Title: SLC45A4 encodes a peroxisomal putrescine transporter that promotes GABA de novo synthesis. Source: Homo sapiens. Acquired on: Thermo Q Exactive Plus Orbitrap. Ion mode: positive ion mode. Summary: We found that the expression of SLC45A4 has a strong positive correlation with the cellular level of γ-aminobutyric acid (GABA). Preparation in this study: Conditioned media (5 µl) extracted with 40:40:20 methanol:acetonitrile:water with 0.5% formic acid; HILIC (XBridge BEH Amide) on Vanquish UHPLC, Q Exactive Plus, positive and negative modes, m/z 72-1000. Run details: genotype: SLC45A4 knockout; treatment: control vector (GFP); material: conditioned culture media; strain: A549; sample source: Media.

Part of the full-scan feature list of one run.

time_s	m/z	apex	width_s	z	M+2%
284	102.038	9.7e4	18	-	-
285	226.129	1.5e5	10	-	-
285	242.100	1.1e5	13	-	-
285	152.054	1.6e5	15	-	-
286	220.118	1.5e5	9	-	-
286	148.043	8.8e4	14	-	-
287	104.053	1.4e5	15	-	-
287	570.940	4.0e4	3	-	-
288	309.127	6.1e4	7	-	-
289	307.111	7.6e4	9	-	-
289	397.080	7.0e4	10	-	-
289	187.058	1.1e5	21	-	-
290	144.102	1.4e5	13	-	-
292	227.991	5.5e4	22	-	-
293	401.207	1.2e5	60	1	-
293	496.304	5.0e4	6	-	-
295	230.989	1.1e5	120	-	-
295	570.939	4.5e4	5	-	-
295	588.959	4.4e4	2	-	-
295	195.186	4.3e4	21	-	-
296	140.068	3.7e4	12	-	-
297	163.983	5.1e4	113	-	-
299	254.005	1.6e5	120	-	-
300	269.016	1.3e5	120	-	-
301	301.056	4.9e4	38	-	-
301	210.041	3.9e4	22	-	-
303	249.050	1.5e5	49	-	-
303	94.066	4.4e4	71	-	-
303	363.228	4.4e4	43	-	-
303	138.066	3.7e4	15	-	-
304	535.883	1.5e5	7	-	-
304	576.910	1.5e5	5	-	-
304	595.934	8.4e4	4	-	-
304	588.959	6.1e4	7	-	-
304	555.890	4.7e4	2	-	-
304	256.014	4.7e4	12	-	-
304	612.941	4.2e4	2	-	-
304	289.293	4.2e4	55	-	-
304	222.170	4.1e4	30	-	-
304	564.890	3.7e4	4	-	-
305	232.023	7.5e4	46	-	-
305	259.105	5.3e4	54	-	-
305	243.083	4.1e4	40	-	-
305	265.177	7.5e4	13	-	-
305	247.034	1.0e5	47	-	-
306	304.285	5.2e4	31	-	-
306	291.253	3.8e4	38	-	-
307	185.081	4.8e4	80	-	-
307	264.060	8.8e4	47	-	-
307	228.196	6.2e4	51	-	-
309	129.018	4.2e4	32	-	-
310	191.128	3.9e4	17	-	-
311	326.217	4.2e4	17	-	-
311	230.248	5.7e4	29	-	-
311	287.100	4.8e4	40	-	-
311	322.186	4.7e4	12	-	-
311	369.223	4.5e4	47	-	-
311	165.076	3.8e4	3	-	-
311	123.081	3.7e4	16	-	-
312	392.288	4.0e4	2	-	-
312	302.196	3.7e4	30	-	-
312	182.978	1.9e5	131	-	-
312	182.102	6.3e4	5	-	-
312	327.141	6.1e4	12	-	-
312	237.169	4.0e4	10	-	-
312	227.991	5.6e4	7	-	-
312	160.062	5.2e4	46	-	-
313	233.005	3.9e4	25	-	-
313	209.129	3.7e4	21	-	-
313	169.170	5.4e4	10	-	-
313	200.201	5.2e4	109	-	-
313	415.278	8.2e4	9	2	-
313	268.175	4.4e4	68	-	-
313	371.252	4.0e4	5	-	-
314	133.983	1.7e5	7	-	-
314	263.160	1.6e5	15	-	-
314	156.138	1.2e5	13	-	-
314	307.186	1.1e5	12	-	-
314	311.205	1.0e5	10	-	-
314	328.212	9.7e4	6	-	-
314	170.137	9.7e4	8	-	-
314	459.304	8.8e4	6	2	-
314	460.312	8.8e4	11	-	-
314	226.034	8.7e4	44	-	-
314	351.212	8.4e4	9	-	-
314	437.291	8.3e4	7	2	-
314	548.364	8.3e4	10	-	-
314	504.338	8.1e4	9	-	-
314	592.390	7.9e4	9	-	-
314	393.264	7.1e4	8	-	-
314	481.317	7.1e4	7	2	-
314	680.442	7.0e4	7	-	-
314	636.416	6.9e4	8	-	-
314	416.286	6.1e4	13	-	-
314	232.047	5.2e4	52	-	-
314	267.180	4.6e4	15	-	-
314	368.254	4.6e4	4	-	-
314	332.183	4.5e4	5	-	-
314	724.469	4.4e4	6	-	-
314	119.049	5.6e4	11	-	-
314	503.330	5.0e4	6	-	-
314	174.149	4.6e4	6	-	-
314	395.239	4.5e4	8	-	-
314	289.162	4.5e4	5	-	-
314	525.343	3.8e4	4	-	-
314	219.134	1.2e5	19	-	-
314	121.065	4.6e4	101	-	-
315	193.002	1.3e5	30	-	-
315	123.044	9.0e4	12	-	-
315	241.116	4.8e4	26	-	-
315	205.033	4.7e4	36	-	-
315	140.045	4.2e4	19	-	-
315	156.102	3.7e4	28	-	-
315	101.071	1.5e5	60	-	-
315	207.018	7.1e4	16	-	-
315	194.997	5.2e4	30	-	-
315	214.984	4.9e4	8	-	-
315	91.055	4.8e4	17	-	-
315	198.149	3.7e4	17	-	-
316	476.307	1.6e5	10	1	-
316	297.217	1.2e5	6	-	-
316	138.055	1.0e5	13	-	-
316	520.333	9.6e4	11	-	-
316	344.207	5.3e4	12	-	-
316	323.197	5.2e4	42	-	-
316	560.328	4.1e4	8	-	-
316	604.354	4.0e4	5	-	-
316	564.359	8.6e4	7	-	-
317	694.422	8.9e4	10	-	-
317	178.986	5.7e4	30	-	-
317	240.180	5.3e4	40	-	-
317	226.180	1.5e5	17	-	-
317	208.935	5.9e4	14	-	-
317	608.385	5.7e4	7	-	-
317	282.119	5.9e4	13	-	-
317	716.937	5.3e4	6	-	-
317	147.044	4.4e4	10	-	-
318	606.370	1.8e5	10	2	-
318	672.409	1.0e5	10	2	-
318	163.100	6.8e4	13	-	-
318	496.806	5.0e4	12	-	-
318	562.343	1.6e5	12	-	-
318	584.357	1.6e5	10	2	-
318	650.396	1.5e5	10	2	-
318	628.383	1.5e5	9	2	-
318	540.330	1.3e5	11	2	-
318	301.205	8.0e4	24	-	-
318	149.084	4.9e4	11	-	-
318	738.448	4.9e4	8	-	-
318	226.045	4.3e4	8	-	-
318	148.039	3.9e4	13	-	-
318	200.968	3.9e4	11	-	-
318	185.165	8.2e4	13	-	-
318	181.015	5.5e4	38	-	-
318	629.386	3.8e4	5	-	-
319	452.278	4.8e4	12	-	-
319	354.264	4.1e4	5	-	-
319	253.044	9.4e4	79	-	-
319	496.304	9.3e4	10	-	-
319	694.924	6.2e4	7	-	-
319	716.435	5.4e4	10	-	-
319	213.153	3.7e4	13	-	-
320	474.291	9.2e4	14	-	-
320	197.128	4.1e4	11	-	-
320	208.118	3.8e4	6	-	-
320	261.131	1.0e5	27	-	-
320	245.099	9.8e4	43	-	-
320	562.845	8.8e4	10	2	-
320	322.213	6.6e4	15	-	-
320	518.819	5.8e4	13	-	-
321	309.217	7.2e4	21	-	-
321	430.265	5.7e4	19	-	-
322	174.082	3.7e4	20	-	-
322	518.317	1.3e5	12	-	-
322	174.113	7.8e4	14	-	-
322	177.038	7.1e4	23	-	-
322	225.196	3.7e4	14	-	-
323	226.165	4.7e4	58	-	-
323	305.158	5.1e4	35	-	-
323	319.136	3.8e4	19	-	-
324	200.034	1.0e5	23	-	-
324	256.024	4.1e4	18	-	-
324	146.019	3.9e4	20	-	-
324	128.954	1.3e5	23	-	-
324	157.974	1.3e5	51	-	-
324	186.995	4.8e4	20	-	-
324	247.004	3.7e4	8	-	-
325	107.967	1.5e5	63	-	-
325	113.108	1.1e5	56	-	-
325	184.046	9.3e4	45	-	-
325	184.057	5.7e4	25	-	-
325	280.954	5.5e4	22	-	-
325	318.264	5.2e4	30	-	-
326	262.982	7.4e4	21	-	-
326	256.014	6.5e4	49	-	-
326	203.091	3.9e4	3	-	-
326	614.939	1.3e5	12	1	-
326	597.912	1.1e5	9	-	-
326	242.053	4.6e4	23	-	-
326	473.301	3.9e4	9	-	-
